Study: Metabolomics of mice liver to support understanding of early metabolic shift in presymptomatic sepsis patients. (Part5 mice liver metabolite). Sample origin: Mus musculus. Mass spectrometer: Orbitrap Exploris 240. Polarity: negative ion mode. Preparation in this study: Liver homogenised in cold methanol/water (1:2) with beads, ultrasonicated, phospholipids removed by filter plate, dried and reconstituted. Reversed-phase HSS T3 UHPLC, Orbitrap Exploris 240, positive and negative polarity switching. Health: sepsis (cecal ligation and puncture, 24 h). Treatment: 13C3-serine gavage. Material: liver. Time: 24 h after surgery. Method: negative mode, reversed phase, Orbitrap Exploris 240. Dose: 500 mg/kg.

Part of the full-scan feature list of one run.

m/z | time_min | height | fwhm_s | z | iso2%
378.073 | 1.82 | 8.6e5 | 3 | 1 | -
68.996 | 1.82 | 8.6e5 | 15 | - | -
288.078 | 1.82 | 8.2e5 | 3 | 1 | -
332.068 | 1.83 | 4.0e6 | 3 | 1 | 2
145.931 | 1.83 | 1.8e6 | 26 | 1 | -
112.986 | 1.83 | 1.3e6 | 39 | - | -
260.994 | 1.83 | 1.3e6 | 4 | - | -
217.004 | 1.83 | 8.4e5 | 3 | - | -
262.002 | 1.83 | 5.8e5 | 3 | 1 | 4
270.010 | 1.83 | 4.9e5 | 3 | 1 | 8
449.147 | 1.83 | 4.5e5 | 2 | - | -
203.104 | 1.90 | 8.9e5 | 3 | 1 | -
160.842 | 1.91 | 4.1e5 | 11 | 1 | 104
206.973 | 1.92 | 7.9e5 | 28 | 1 | 2
125.873 | 1.97 | 1.2e6 | 10 | - | -
317.937 | 1.97 | 5.0e5 | 4 | 1 | 61
225.897 | 2.03 | 1.7e6 | 14 | 1 | 33
215.869 | 2.03 | 1.5e6 | 10 | 1 | 63
127.870 | 2.03 | 8.3e5 | 10 | 1 | 15
205.840 | 2.03 | 5.2e5 | 11 | - | -
207.837 | 2.03 | 5.2e5 | 10 | - | -
197.902 | 2.03 | 4.5e5 | 13 | - | -
207.931 | 2.04 | 5.8e5 | 15 | - | -
89.024 | 2.04 | 5.3e5 | 7 | - | -
171.947 | 2.07 | 4.7e5 | 6 | - | -
89.024 | 2.09 | 9.8e6 | 4 | 1 | -
231.967 | 2.09 | 1.9e6 | 4 | 1 | 2
187.042 | 2.09 | 9.6e5 | 3 | 1 | -
231.099 | 2.10 | 8.5e5 | 4 | 1 | -
125.873 | 2.19 | 1.0e6 | 6 | - | -
127.870 | 2.19 | 6.2e5 | 6 | - | -
217.119 | 2.20 | 7.3e5 | 4 | 1 | -
100.934 | 2.22 | 5.1e5 | 3 | - | -
137.899 | 2.24 | 4.6e5 | 17 | - | -
292.966 | 2.33 | 1.1e6 | 4 | - | -
396.012 | 2.33 | 7.6e5 | 3 | 1 | -
68.996 | 2.33 | 6.5e5 | 6 | - | -
148.044 | 2.33 | 4.1e5 | 4 | 1 | -
132.868 | 2.34 | 5.0e5 | 6 | - | -
134.865 | 2.34 | 4.2e5 | 6 | - | -
178.978 | 2.36 | 7.8e5 | 122 | 1 | -
89.024 | 2.36 | 5.1e5 | 19 | - | -
68.996 | 2.48 | 5.8e5 | 14 | - | -
111.020 | 2.49 | 7.5e5 | 4 | 1 | -
215.869 | 2.54 | 1.8e6 | 16 | 1 | 1
125.873 | 2.54 | 1.6e6 | 10 | - | -
127.870 | 2.54 | 1.0e6 | 17 | - | -
207.837 | 2.54 | 5.9e5 | 17 | - | -
205.840 | 2.54 | 5.8e5 | 15 | - | -
252.900 | 2.61 | 1.2e6 | 4 | - | -
262.929 | 2.61 | 1.2e6 | 4 | 1 | 28
254.897 | 2.61 | 7.6e5 | 4 | - | -
272.958 | 2.61 | 6.6e5 | 5 | 1 | -
288.877 | 2.61 | 5.6e5 | 4 | 1 | 91
128.035 | 2.62 | 1.7e6 | 4 | 1 | -
132.868 | 2.64 | 4.9e5 | 9 | - | -
134.865 | 2.64 | 4.2e5 | 9 | - | -
125.873 | 2.65 | 8.9e5 | 4 | - | -
258.182 | 2.71 | 4.5e5 | 4 | 1 | -
125.873 | 2.75 | 1.5e6 | 40 | - | -
89.024 | 2.75 | 4.1e5 | 10 | - | -
287.926 | 2.83 | 1.1e6 | 4 | 1 | 62
297.955 | 2.83 | 7.1e5 | 4 | 1 | 27
307.984 | 2.83 | 4.3e5 | 5 | 1 | 4
112.986 | 3.00 | 7.4e5 | 13 | - | -
245.114 | 3.02 | 7.1e5 | 5 | 1 | -
68.996 | 3.03 | 4.5e5 | 20 | - | -
187.109 | 3.07 | 7.2e5 | 5 | 1 | -
112.986 | 3.20 | 7.0e5 | 8 | - | -
197.902 | 3.40 | 6.6e5 | 90 | - | -
125.873 | 3.42 | 1.5e6 | 27 | - | -
217.866 | 3.42 | 1.1e6 | 69 | - | -
227.894 | 3.48 | 7.6e5 | 90 | - | -
137.899 | 3.49 | 6.1e5 | 104 | - | -
225.897 | 3.71 | 2.4e6 | 90 | - | -
135.902 | 3.71 | 1.9e6 | 111 | - | -
244.130 | 3.75 | 4.4e5 | 5 | 1 | -
275.010 | 3.82 | 1.2e6 | 4 | - | -
112.986 | 3.82 | 1.0e6 | 45 | - | -
360.099 | 3.82 | 6.0e5 | 3 | 1 | -
68.996 | 3.82 | 6.0e5 | 13 | - | -
285.073 | 4.00 | 1.0e6 | 4 | - | -
132.868 | 4.03 | 4.2e5 | 12 | - | -
135.902 | 4.05 | 2.0e6 | 8 | - | -
207.931 | 4.11 | 8.2e5 | 121 | 1 | -
145.931 | 4.14 | 2.8e6 | 86 | 1 | 1
275.010 | 4.15 | 2.3e6 | 7 | - | -
146.939 | 4.15 | 1.1e6 | 350 | 1 | -
474.092 | 4.15 | 4.8e5 | 6 | - | -
102.949 | 4.15 | 4.1e5 | 4 | - | -
231.020 | 4.16 | 1.1e6 | 5 | 1 | -
265.989 | 4.16 | 6.5e5 | 4 | 1 | 30
350.070 | 4.16 | 4.0e5 | 5 | 1 | 30
360.099 | 4.17 | 5.8e6 | 5 | 1 | 2
406.104 | 4.17 | 2.5e6 | 5 | 1 | 3
491.194 | 4.17 | 1.5e6 | 4 | 1 | 4
276.018 | 4.17 | 1.2e6 | 5 | 1 | 4
316.109 | 4.17 | 1.1e6 | 5 | 1 | -
445.188 | 4.17 | 7.2e5 | 4 | 1 | -
89.024 | 4.17 | 4.4e5 | 8 | - | -
